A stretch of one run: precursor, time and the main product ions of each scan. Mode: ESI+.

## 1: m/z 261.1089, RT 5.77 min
major, >15%:
261.108
minor, <15%:
259.089,259.145,127.112,129.068,147.065,207.140,210.152,237.018,243.182

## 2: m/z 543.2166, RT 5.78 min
major, >15%:
261.108,543.216,121.099
minor, <15%:
337.108,540.285,309.192,125.094,253.211,259.093,262.112

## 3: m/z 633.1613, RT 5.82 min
major, >15%:
307.093,349.055,308.099,291.194,321.208,447.304,630.418
minor, <15%:
345.671,183.101,599.332

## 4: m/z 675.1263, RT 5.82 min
major, >15%:
349.058,365.133,350.062,337.102,366.139,327.078,639.418,328.081,135.081,293.200

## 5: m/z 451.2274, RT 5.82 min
major, >15%:
451.229
minor, <15%:
431.254,449.244,449.289,416.321,136.118,152.106,448.276,141.066,263.203

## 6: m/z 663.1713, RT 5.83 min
major, >15%:
337.104,338.109
minor, <15%:
661.381,503.283,135.115,191.102,339.118,185.132,337.199,241.807

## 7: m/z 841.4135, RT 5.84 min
major, >15%:
841.418,569.253
minor, <15%:
201.111,111.044,441.202,837.450,839.483,838.493,641.303,839.431

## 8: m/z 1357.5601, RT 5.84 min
major, >15%:
1357.567,1237.530,1297.542,1298.552,1238.532,1299.537,1177.503
minor, <15%:
1118.495,1354.613,1178.521

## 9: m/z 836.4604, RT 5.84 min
major, >15%:
836.473,801.423,819.438,201.110,169.098,493.271,555.306,601.316,91.054,228.128

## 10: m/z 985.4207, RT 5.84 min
major, >15%:
985.429
minor, <15%:
625.299,565.277,119.084,131.085,982.468,626.302,505.253,143.085,183.115

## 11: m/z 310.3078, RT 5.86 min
major, >15%:
310.309,291.194,280.298,153.031
minor, <15%:
292.293,193.121,275.195,153.055,293.219,207.140

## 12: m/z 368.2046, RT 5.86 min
major, >15%:
177.090,366.138,229.143,105.032
minor, <15%:
178.095,365.134,111.044,230.146,157.084,123.042

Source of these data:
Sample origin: Homo sapiens
Mass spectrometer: maXis
Preparation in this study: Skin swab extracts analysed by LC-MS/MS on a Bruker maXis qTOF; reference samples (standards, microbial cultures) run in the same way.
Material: skin swab
Dataset: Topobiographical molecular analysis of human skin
